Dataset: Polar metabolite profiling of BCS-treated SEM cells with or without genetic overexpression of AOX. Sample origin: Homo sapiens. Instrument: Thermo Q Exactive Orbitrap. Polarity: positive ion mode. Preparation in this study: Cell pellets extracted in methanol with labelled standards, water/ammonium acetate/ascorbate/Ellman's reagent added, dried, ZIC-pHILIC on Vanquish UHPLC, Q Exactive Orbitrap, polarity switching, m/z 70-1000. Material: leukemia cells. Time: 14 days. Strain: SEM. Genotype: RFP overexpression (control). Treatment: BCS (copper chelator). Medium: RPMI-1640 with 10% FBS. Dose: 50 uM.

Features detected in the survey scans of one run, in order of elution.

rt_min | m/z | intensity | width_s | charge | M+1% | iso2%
9.12 | 435.017 | 5.3e5 | 29 | - | - | -
9.12 | 85.047 | 3.8e5 | 7 | - | - | -
9.12 | 278.086 | 3.1e5 | 22 | 1 | 30 | -
9.12 | 182.057 | 2.5e5 | 12 | - | - | -
9.12 | 248.034 | 2.4e5 | 10 | - | - | -
9.12 | 485.073 | 2.3e5 | 18 | - | - | -
9.12 | 426.045 | 1.9e5 | 6 | - | - | -
9.12 | 118.122 | 9.5e4 | 49 | - | - | -
9.12 | 566.057 | 8.3e4 | 32 | - | - | -
9.15 | 209.076 | 4.2e5 | 24 | - | - | -
9.15 | 413.035 | 3.8e5 | 22 | - | - | -
9.15 | 430.062 | 3.5e5 | 26 | - | - | -
9.15 | 276.039 | 3.1e5 | 13 | - | - | -
9.15 | 258.519 | 3.0e5 | 9 | - | - | -
9.15 | 393.080 | 2.1e5 | 18 | - | - | -
9.15 | 377.027 | 2.0e5 | 10 | - | - | -
9.15 | 171.054 | 1.9e5 | 7 | - | - | -
9.15 | 329.144 | 1.8e5 | 9 | - | - | -
9.15 | 229.117 | 1.5e5 | 6 | - | - | -
9.15 | 744.086 | 1.1e5 | 12 | - | - | -
9.15 | 168.123 | 1.0e5 | 736 | - | - | -
9.17 | 130.089 | 6.0e5 | 13 | - | - | -
9.17 | 418.959 | 5.5e5 | 7 | - | - | -
9.17 | 367.003 | 5.3e5 | 12 | - | - | -
9.17 | 147.067 | 4.6e5 | 15 | - | - | -
9.17 | 147.123 | 4.5e5 | 13 | - | - | -
9.17 | 324.090 | 4.1e5 | 6 | - | - | -
9.17 | 176.066 | 3.7e5 | 10 | - | - | -
9.17 | 552.099 | 3.4e5 | 10 | - | - | -
9.17 | 199.180 | 2.7e5 | 34 | - | - | -
9.17 | 247.092 | 2.6e5 | 6 | - | - | -
9.17 | 112.039 | 1.8e5 | 16 | - | - | -
9.17 | 367.096 | 1.8e5 | 15 | - | - | -
9.17 | 274.102 | 1.7e5 | 47 | - | - | -
9.17 | 154.049 | 1.7e5 | 31 | - | - | -
9.17 | 570.071 | 1.3e5 | 22 | - | - | -
9.17 | 169.085 | 7.8e4 | 13 | - | - | -
9.20 | 159.040 | 2.7e5 | 7 | - | - | -
9.20 | 80.049 | 2.1e5 | 25 | - | - | -
9.20 | 552.075 | 2.1e5 | 22 | - | - | -
9.20 | 120.055 | 1.7e5 | 574 | - | - | -
9.20 | 91.054 | 9.4e4 | 53 | - | - | -
9.20 | 256.020 | 8.4e4 | 13 | - | - | -
9.20 | 73.028 | 8.2e4 | 13 | - | - | -
9.22 | 158.153 | 4.9e5 | 12 | - | - | -
9.22 | 73.789 | 4.1e5 | 12 | - | - | -
9.22 | 220.081 | 3.2e5 | 10 | - | - | -
9.22 | 85.052 | 2.9e5 | 13 | - | - | -
9.22 | 97.028 | 2.2e5 | 10 | - | - | -
9.22 | 847.127 | 2.2e5 | 9 | - | - | -
9.22 | 507.124 | 2.1e5 | 9 | - | - | -
9.22 | 73.788 | 1.5e5 | 12 | - | - | -
9.22 | 428.034 | 1.5e5 | 9 | - | - | -
9.22 | 89.059 | 1.5e5 | 27 | - | - | -
9.22 | 124.039 | 1.4e5 | 22 | - | - | -
9.22 | 184.180 | 1.4e5 | 31 | - | - | -
9.22 | 391.046 | 1.3e5 | 31 | - | - | -
9.22 | 436.020 | 1.2e5 | 27 | - | - | -
9.22 | 173.091 | 1.2e5 | 34 | - | - | -
9.22 | 200.037 | 1.2e5 | 28 | - | - | -
9.22 | 410.071 | 1.0e5 | 24 | - | - | -
9.22 | 397.037 | 1.0e5 | 10 | - | - | -
9.22 | 155.070 | 8.3e4 | 65 | - | - | -
9.25 | 198.052 | 2.4e5 | 9 | - | - | -
9.25 | 200.068 | 2.1e5 | 13 | - | - | -
9.25 | 102.074 | 2.0e5 | 12 | - | - | -
9.25 | 542.067 | 2.0e5 | 7 | - | - | -
9.25 | 523.570 | 1.8e5 | 6 | - | - | -
9.25 | 259.092 | 1.4e5 | 18 | - | - | -
9.25 | 364.555 | 1.1e5 | 12 | - | - | -
9.25 | 75.031 | 1.0e5 | 10 | - | - | -
9.25 | 328.010 | 9.7e4 | 58 | - | - | -
9.25 | 142.086 | 9.6e4 | 25 | - | - | -
9.27 | 372.042 | 5.7e5 | 18 | 2 | 41 | -
9.27 | 368.047 | 1.7e5 | 15 | - | - | -
9.27 | 323.016 | 1.4e5 | 7 | - | - | -
9.27 | 593.039 | 1.2e5 | 27 | - | - | -
9.27 | 73.064 | 8.6e4 | 18 | - | - | -
9.27 | 342.101 | 8.5e4 | 13 | - | - | -
9.30 | 416.065 | 3.9e5 | 18 | - | - | -
9.30 | 133.019 | 2.4e5 | 7 | - | - | -
9.30 | 130.065 | 1.8e5 | 9 | - | - | -
9.30 | 431.560 | 1.7e5 | 10 | - | - | -
9.30 | 133.052 | 1.7e5 | 9 | - | - | -
9.30 | 130.033 | 1.6e5 | 13 | - | - | -
9.30 | 178.122 | 1.5e5 | 16 | - | - | -
9.30 | 554.111 | 1.0e5 | 10 | - | - | -
9.30 | 207.047 | 1.0e5 | 13 | - | - | -
9.32 | 551.072 | 6.1e5 | 16 | - | - | -
9.32 | 364.054 | 2.8e5 | 16 | - | - | -
9.32 | 553.072 | 1.8e5 | 6 | - | - | -
9.32 | 190.118 | 1.7e5 | 10 | - | - | -
9.32 | 375.538 | 1.7e5 | 10 | - | - | -
9.32 | 738.128 | 1.2e5 | 7 | - | - | -
9.32 | 452.319 | 9.2e4 | 19 | - | - | -
9.32 | 115.050 | 9.2e4 | 24 | - | - | -
9.34 | 567.047 | 5.7e5 | 22 | - | - | -
9.34 | 376.036 | 5.5e5 | 12 | 2 | 40 | -
9.34 | 301.113 | 4.1e5 | 9 | - | - | -
9.34 | 157.060 | 3.9e5 | 9 | - | - | -
9.34 | 281.061 | 3.2e5 | 18 | - | - | -
9.34 | 321.091 | 2.7e5 | 21 | - | - | -
9.34 | 70.028 | 2.6e5 | 9 | - | - | -
9.34 | 375.051 | 2.6e5 | 31 | - | - | -
9.34 | 317.076 | 1.9e5 | 10 | - | - | -
9.34 | 559.054 | 1.8e5 | 9 | - | - | -
9.34 | 98.023 | 1.7e5 | 7 | - | - | -
9.34 | 415.025 | 1.2e5 | 10 | - | - | -
9.34 | 96.044 | 1.2e5 | 49 | - | - | -
9.34 | 218.110 | 1.1e5 | 24 | - | - | -
9.34 | 322.075 | 9.0e4 | 12 | - | - | -
9.34 | 253.179 | 8.4e4 | 19 | - | - | -
9.34 | 167.081 | 7.4e4 | 15 | - | - | -
9.37 | 391.016 | 4.6e5 | 29 | - | - | -
9.37 | 492.112 | 3.9e5 | 10 | - | - | -
9.37 | 333.068 | 2.0e5 | 9 | - | - | -
9.37 | 217.081 | 1.4e5 | 7 | - | - | -
9.37 | 550.064 | 1.1e5 | 10 | - | - | -
9.37 | 72.044 | 9.0e4 | 9 | - | - | -
9.37 | 171.101 | 5.3e4 | 12 | - | - | -
9.39 | 473.117 | 6.1e5 | 9 | - | - | -
9.39 | 239.065 | 6.0e5 | 9 | - | - | -
9.39 | 743.084 | 5.7e5 | 10 | 1 | 30 | -
9.39 | 398.014 | 2.9e5 | 12 | - | - | -
9.39 | 742.088 | 2.7e5 | 10 | - | - | -
9.39 | 365.103 | 2.0e5 | 13 | - | - | -
9.39 | 276.070 | 1.9e5 | 24 | - | - | -
9.39 | 84.042 | 1.9e5 | 10 | - | - | -
9.39 | 323.143 | 1.8e5 | 10 | - | - | -
9.39 | 303.081 | 1.8e5 | 9 | - | - | -
9.39 | 101.016 | 1.7e5 | 12 | - | - | -
9.39 | 245.076 | 1.5e5 | 12 | - | - | -
9.39 | 188.055 | 1.4e5 | 10 | - | - | -
9.39 | 122.071 | 1.4e5 | 27 | - | - | -
9.39 | 292.971 | 1.3e5 | 29 | - | - | -
9.39 | 255.058 | 1.2e5 | 6 | - | - | -
9.39 | 575.029 | 1.1e5 | 10 | - | - | -
9.39 | 134.044 | 9.2e4 | 7 | - | - | -
9.39 | 182.027 | 7.9e4 | 9 | - | - | -
9.39 | 296.096 | 7.9e4 | 7 | - | - | -
9.39 | 83.270 | 7.8e4 | 12 | - | - | -
9.39 | 195.076 | 7.0e4 | 7 | - | - | -
9.39 | 89.071 | 6.8e4 | 19 | - | - | -
9.42 | 166.071 | 6.0e5 | 34 | - | - | -
9.42 | 294.081 | 3.3e5 | 7 | - | - | -
9.42 | 212.052 | 3.3e5 | 6 | - | - | -
9.42 | 693.129 | 3.3e5 | 16 | 1 | 27 | -
9.42 | 333.105 | 3.0e5 | 12 | - | - | -
9.42 | 666.128 | 3.0e5 | 13 | - | - | -
9.42 | 461.014 | 2.8e5 | 9 | - | - | -
9.42 | 333.101 | 2.7e5 | 10 | - | - | -
9.42 | 234.076 | 2.6e5 | 19 | - | - | -
9.42 | 323.107 | 2.5e5 | 16 | - | - | -
9.42 | 301.051 | 1.6e5 | 6 | - | - | -
9.42 | 214.032 | 1.6e5 | 7 | - | - | -
9.42 | 433.106 | 1.6e5 | 13 | - | - | -
9.42 | 233.026 | 1.6e5 | 12 | - | - | -
9.42 | 333.111 | 1.4e5 | 10 | - | - | -
9.42 | 417.042 | 1.3e5 | 6 | - | - | -
9.42 | 243.054 | 1.3e5 | 55 | - | - | -
9.42 | 450.102 | 1.2e5 | 7 | - | - | -
9.42 | 538.043 | 1.2e5 | 28 | - | - | -
9.42 | 460.018 | 1.2e5 | 9 | - | - | -
9.42 | 178.070 | 1.1e5 | 6 | - | - | -
9.42 | 219.995 | 1.0e5 | 10 | - | - | -
9.42 | 163.071 | 5.9e4 | 6 | - | - | -
9.44 | 361.181 | 4.8e5 | 12 | - | - | -
9.44 | 155.042 | 3.8e5 | 15 | - | - | -
9.44 | 250.091 | 3.6e5 | 9 | - | - | -
9.44 | 144.065 | 2.6e5 | 16 | - | - | -
9.44 | 361.170 | 1.4e5 | 10 | - | - | -
9.44 | 185.128 | 7.5e4 | 12 | - | - | -
9.47 | 180.086 | 4.7e5 | 13 | - | - | -
9.47 | 267.097 | 3.4e5 | 10 | 1 | 31 | -
9.47 | 101.059 | 2.5e5 | 15 | - | - | -
9.47 | 507.111 | 1.6e5 | 7 | - | - | -
9.47 | 128.082 | 7.3e4 | 12 | - | - | -
9.47 | 92.046 | 6.5e4 | 13 | - | - | -
9.49 | 302.097 | 3.5e5 | 15 | - | - | -
9.49 | 120.044 | 1.7e5 | 15 | - | - | -
9.49 | 237.169 | 1.3e5 | 516 | - | - | -
9.49 | 128.070 | 9.3e4 | 31 | - | - | -
9.49 | 235.153 | 6.1e4 | 7 | - | - | -
9.49 | 294.225 | 5.1e4 | 13 | - | - | -
9.52 | 227.113 | 4.2e5 | 12 | - | - | -
9.52 | 100.075 | 1.7e5 | 13 | - | - | -
9.52 | 111.055 | 1.3e5 | 91 | - | - | -
9.52 | 175.071 | 1.0e5 | 7 | - | - | -
9.52 | 170.092 | 1.0e5 | 33 | - | - | -
9.52 | 164.067 | 9.8e4 | 6 | - | - | -
9.52 | 148.096 | 8.5e4 | 9 | - | - | -
9.52 | 211.169 | 6.4e4 | 9 | - | - | -
9.52 | 362.184 | 5.9e4 | 12 | - | - | -
9.52 | 178.107 | 4.7e4 | 6 | - | - | -
9.54 | 131.117 | 5.5e5 | 9 | - | - | -
9.54 | 130.044 | 3.9e5 | 9 | - | - | -
9.54 | 358.070 | 2.3e5 | 15 | - | - | -
9.54 | 377.048 | 1.2e5 | 10 | - | - | -
9.54 | 363.170 | 1.1e5 | 52 | - | - | -
9.54 | 444.377 | 1.1e5 | 109 | - | - | -
9.54 | 153.091 | 1.0e5 | 33 | - | - | -
9.54 | 143.154 | 9.8e4 | 18 | - | - | -
9.54 | 145.097 | 9.0e4 | 10 | - | - | -
9.54 | 559.019 | 7.6e4 | 7 | - | - | -
9.57 | 371.040 | 5.3e5 | 12 | - | - | -
9.57 | 479.129 | 2.3e5 | 7 | - | - | -
9.57 | 247.166 | 1.8e5 | 131 | - | - | -
9.57 | 332.076 | 1.6e5 | 12 | - | - | -
9.57 | 339.063 | 1.3e5 | 7 | - | - | -
9.57 | 388.110 | 1.3e5 | 10 | - | - | -
9.57 | 434.332 | 1.1e5 | 83 | - | - | -
9.57 | 190.049 | 1.1e5 | 25 | - | - | -
9.57 | 85.052 | 1.0e5 | 10 | - | - | -
9.57 | 158.165 | 1.0e5 | 10 | - | - | -
9.57 | 87.104 | 7.1e4 | 31 | - | - | -
9.57 | 139.111 | 7.0e4 | 18 | - | - | -
9.57 | 211.096 | 6.6e4 | 12 | - | - | -
9.57 | 421.320 | 6.5e4 | 9 | - | - | -
9.57 | 274.273 | 6.2e4 | 18 | - | - | -
9.57 | 196.126 | 6.0e4 | 9 | - | - | -
9.57 | 71.085 | 5.9e4 | 9 | - | - | -
9.59 | 238.044 | 5.6e5 | 9 | - | - | -
9.59 | 278.086 | 5.3e5 | 9 | - | - | -
9.59 | 170.042 | 5.3e5 | 9 | - | - | -
9.59 | 317.081 | 4.7e5 | 10 | - | - | -
9.59 | 537.040 | 3.7e5 | 31 | - | - | -
9.59 | 295.112 | 2.4e5 | 12 | - | - | -
9.59 | 153.070 | 2.1e5 | 10 | - | - | -
9.59 | 192.024 | 2.0e5 | 12 | - | - | -
9.59 | 198.052 | 1.8e5 | 7 | - | - | -
9.59 | 107.065 | 1.7e5 | 12 | - | - | -
9.59 | 117.091 | 1.2e5 | 56 | - | - | -
9.59 | 89.107 | 1.0e5 | 30 | - | - | -
9.59 | 665.160 | 1.0e5 | 10 | - | - | -
9.59 | 227.033 | 1.0e5 | 9 | - | - | -
9.59 | 304.247 | 9.5e4 | 22 | - | - | -
9.59 | 75.031 | 9.4e4 | 9 | - | - | -
9.59 | 160.133 | 8.9e4 | 93 | - | - | -
9.59 | 241.154 | 8.7e4 | 13 | - | - | -
9.59 | 222.112 | 8.7e4 | 13 | - | - | -
9.59 | 198.148 | 6.9e4 | 13 | - | - | -
9.59 | 135.060 | 6.4e4 | 6 | - | - | -
9.62 | 113.107 | 4.4e5 | 528 | - | - | -
9.62 | 111.091 | 2.9e5 | 36 | - | - | -
9.62 | 333.058 | 2.3e5 | 10 | - | - | -
9.62 | 89.054 | 2.2e5 | 10 | - | - | -
9.62 | 244.165 | 2.1e5 | 27 | - | - | -
9.62 | 178.023 | 2.1e5 | 9 | - | - | -
9.62 | 226.037 | 2.0e5 | 9 | - | - | -
9.62 | 242.076 | 2.0e5 | 9 | - | - | -
9.62 | 146.165 | 1.9e5 | 13 | - | - | -
9.62 | 384.113 | 1.7e5 | 7 | - | - | -
9.62 | 194.084 | 1.7e5 | 22 | - | - | -
9.62 | 227.102 | 1.3e5 | 24 | - | - | -
9.62 | 115.094 | 1.2e5 | 36 | - | - | -
9.62 | 79.043 | 1.2e5 | 13 | - | - | -
9.62 | 245.112 | 1.1e5 | 9 | - | - | -
9.62 | 290.268 | 8.9e4 | 18 | - | - | -
9.62 | 279.179 | 8.1e4 | 15 | - | - | -
9.62 | 663.448 | 7.8e4 | 21 | - | - | -
9.62 | 139.075 | 7.6e4 | 511 | - | - | -
9.62 | 123.099 | 6.2e4 | 9 | - | - | -
9.64 | 98.983 | 3.2e5 | 6 | - | - | -
9.64 | 130.056 | 1.8e5 | 7 | - | - | -
9.64 | 488.119 | 1.7e5 | 7 | - | - | -
9.64 | 272.137 | 1.2e5 | 40 | - | - | -
9.64 | 177.159 | 1.1e5 | 34 | - | - | -
9.64 | 314.145 | 9.8e4 | 16 | - | - | -
9.64 | 121.086 | 9.5e4 | 22 | - | - | -
9.64 | 123.080 | 9.3e4 | 69 | - | - | -
9.64 | 540.044 | 8.8e4 | 19 | - | - | -
9.64 | 170.117 | 8.1e4 | 15 | - | - | -
9.64 | 113.071 | 7.8e4 | 15 | - | - | -
9.67 | 340.026 | 4.0e5 | 9 | - | - | -
9.67 | 538.133 | 3.8e5 | 9 | - | - | -
9.67 | 86.096 | 3.7e5 | 4 | - | - | -
9.67 | 516.150 | 3.6e5 | 13 | - | - | -
9.67 | 311.075 | 2.2e5 | 7 | - | - | -
9.67 | 758.211 | 1.1e5 | 57 | - | - | -
9.67 | 272.171 | 9.8e4 | 16 | - | - | -
9.67 | 721.499 | 9.6e4 | 42 | - | - | -
9.67 | 261.242 | 8.3e4 | 27 | - | - | -
9.67 | 256.175 | 7.2e4 | 15 | - | - | -
9.69 | 361.088 | 5.0e5 | 9 | - | - | -
9.69 | 222.028 | 4.9e5 | 12 | - | - | -
9.69 | 184.058 | 4.4e5 | 16 | - | - | -
9.69 | 284.032 | 1.3e5 | 10 | - | - | -
9.69 | 239.127 | 1.3e5 | 36 | - | - | -
9.69 | 353.121 | 1.1e5 | 12 | - | - | -
9.69 | 167.033 | 9.6e4 | 42 | - | - | -
9.69 | 157.169 | 8.8e4 | 22 | - | - | -
9.69 | 353.107 | 8.8e4 | 6 | - | - | -
9.72 | 263.049 | 2.7e5 | 19 | - | - | -
9.72 | 80.973 | 2.0e5 | 7 | - | - | -
9.72 | 159.185 | 2.0e5 | 290 | - | - | -
9.72 | 298.095 | 1.8e5 | 21 | - | - | -
9.72 | 234.019 | 1.5e5 | 13 | - | - | -
9.72 | 174.204 | 1.3e5 | 92 | - | - | -
9.72 | 169.086 | 1.2e5 | 18 | - | - | -
9.72 | 73.065 | 1.1e5 | 48 | - | - | -
9.72 | 70.065 | 6.7e4 | 31 | - | - | -
9.72 | 102.091 | 6.5e4 | 30 | - | - | -
9.74 | 86.096 | 4.8e5 | 6 | - | - | -
9.74 | 134.044 | 4.4e5 | 7 | - | - | -
9.74 | 582.207 | 3.7e5 | 7 | - | - | -
9.74 | 550.204 | 3.4e5 | 6 | - | - | -
9.74 | 419.080 | 8.9e4 | 9 | - | - | -
9.74 | 363.186 | 5.3e4 | 9 | - | - | -
9.77 | 186.052 | 2.1e5 | 13 | - | - | -
9.77 | 369.116 | 2.0e5 | 10 | - | - | -
9.77 | 202.180 | 1.1e5 | 134 | - | - | -
9.77 | 300.200 | 8.8e4 | 16 | - | - | -
9.77 | 166.026 | 8.0e4 | 16 | - | - | -
9.77 | 425.042 | 6.8e4 | 16 | - | - | -
9.79 | 242.126 | 5.7e5 | 10 | - | - | -
9.79 | 158.154 | 3.3e5 | 244 | - | - | -
9.79 | 71.073 | 2.5e5 | 15 | - | - | -
9.79 | 536.164 | 1.4e5 | 69 | - | - | -
9.79 | 118.122 | 1.2e5 | 40 | - | - | -
9.79 | 252.049 | 1.1e5 | 36 | - | - | -
9.79 | 92.046 | 1.1e5 | 7 | - | - | -
9.79 | 229.198 | 9.4e4 | 60 | - | - | -
9.79 | 203.175 | 8.1e4 | 15 | - | - | -
9.79 | 120.102 | 7.4e4 | 21 | - | - | -
9.79 | 214.180 | 7.1e4 | 37 | - | - | -
9.81 | 184.138 | 6.0e5 | 19 | - | - | -
9.81 | 710.110 | 5.7e5 | 9 | 1 | 17 | -
9.81 | 128.143 | 3.7e5 | 142 | - | - | -
9.81 | 398.079 | 1.5e5 | 7 | - | - | -
9.81 | 76.458 | 1.5e5 | 9 | - | - | -
9.81 | 269.099 | 1.4e5 | 89 | - | - | -
9.81 | 393.289 | 1.0e5 | 61 | - | - | -
9.81 | 95.101 | 7.7e4 | 33 | - | - | -
9.81 | 154.086 | 7.1e4 | 31 | - | - | -
9.81 | 314.146 | 6.9e4 | 80 | - | - | -
9.84 | 691.130 | 5.6e5 | 9 | 1 | 20 | -
9.84 | 184.008 | 5.3e5 | 13 | - | - | -
9.84 | 660.099 | 2.0e5 | 15 | - | - | -
9.84 | 345.104 | 1.3e5 | 10 | - | - | -
9.84 | 184.043 | 1.2e5 | 22 | - | - | -
9.84 | 293.195 | 8.8e4 | 153 | - | - | -
9.84 | 252.997 | 8.7e4 | 30 | - | - | -
9.84 | 115.075 | 8.0e4 | 65 | - | - | -
9.84 | 107.070 | 6.6e4 | 173 | - | - | -
9.86 | 336.139 | 1.8e5 | 10 | - | - | -
9.86 | 329.060 | 1.4e5 | 16 | - | - | -
9.86 | 184.098 | 1.3e5 | 9 | - | - | -
9.86 | 138.091 | 7.2e4 | 24 | - | - | -
9.86 | 241.154 | 6.6e4 | 36 | - | - | -
9.86 | 118.065 | 6.6e4 | 9 | - | - | -
9.89 | 378.066 | 2.6e5 | 16 | - | - | -
9.89 | 543.025 | 1.8e5 | 12 | - | - | -
9.89 | 416.051 | 1.8e5 | 10 | - | - | -
9.89 | 149.059 | 1.7e5 | 496 | - | - | -
9.89 | 376.024 | 1.4e5 | 10 | - | - | -
9.89 | 141.138 | 1.3e5 | 507 | - | - | -
9.89 | 150.127 | 9.7e4 | 80 | - | - | -
9.89 | 151.111 | 8.3e4 | 36 | - | - | -
9.89 | 177.032 | 5.7e4 | 9 | - | - | -
9.89 | 537.165 | 5.4e4 | 122 | - | - | -
9.91 | 321.091 | 5.3e5 | 13 | - | - | -
9.91 | 172.071 | 1.9e5 | 19 | - | - | -
9.91 | 530.053 | 1.8e5 | 13 | - | - | -
9.91 | 272.999 | 1.7e5 | 12 | - | - | -
9.91 | 111.055 | 1.0e5 | 135 | - | - | -
9.91 | 663.449 | 1.0e5 | 30 | - | - | -
9.91 | 183.101 | 9.7e4 | 24 | - | - | -
9.91 | 169.086 | 9.4e4 | 50 | - | - | -
9.91 | 228.231 | 9.0e4 | 476 | - | - | -
9.91 | 309.078 | 8.6e4 | 9 | - | - | -
9.91 | 295.210 | 7.2e4 | 473 | - | - | -
9.91 | 116.143 | 6.1e4 | 25 | - | - | -
9.91 | 114.066 | 5.9e4 | 41 | - | - | -
9.91 | 294.226 | 4.8e4 | 474 | - | - | -
9.91 | 129.018 | 4.6e4 | 35 | - | - | -
9.94 | 306.074 | 6.1e5 | 10 | - | - | -
9.94 | 345.032 | 4.5e5 | 10 | - | - | -
9.94 | 140.010 | 3.6e5 | 10 | - | - | -
9.94 | 184.005 | 3.3e5 | 9 | - | - | -
9.94 | 321.052 | 3.0e5 | 13 | - | - | -
9.94 | 356.085 | 2.0e5 | 12 | - | - | -
9.94 | 280.102 | 1.5e5 | 18 | - | - | -
9.94 | 716.150 | 1.4e5 | 15 | - | - | -
9.94 | 367.014 | 1.4e5 | 10 | - | - | -
9.94 | 71.073 | 1.2e5 | 12 | - | - | -
9.94 | 442.034 | 1.0e5 | 7 | - | - | -
9.94 | 364.071 | 1.0e5 | 10 | - | - | -
9.94 | 340.987 | 1.0e5 | 9 | - | - | -
9.94 | 177.033 | 9.8e4 | 12 | - | - | -
9.94 | 155.010 | 9.4e4 | 9 | - | - | -
9.94 | 134.117 | 9.0e4 | 24 | - | - | -
9.94 | 126.265 | 8.6e4 | 9 | - | - | -
9.94 | 196.060 | 8.5e4 | 13 | - | - | -
9.94 | 461.356 | 7.8e4 | 27 | - | - | -
9.94 | 256.175 | 7.4e4 | 89 | - | - | -
9.94 | 98.096 | 5.6e4 | 12 | - | - | -
9.94 | 177.112 | 5.3e4 | 44 | - | - | -
9.94 | 109.101 | 4.4e4 | 16 | - | - | -
9.94 | 147.091 | 3.9e4 | 10 | - | - | -
9.96 | 475.093 | 4.4e5 | 15 | 1 | 19 | -
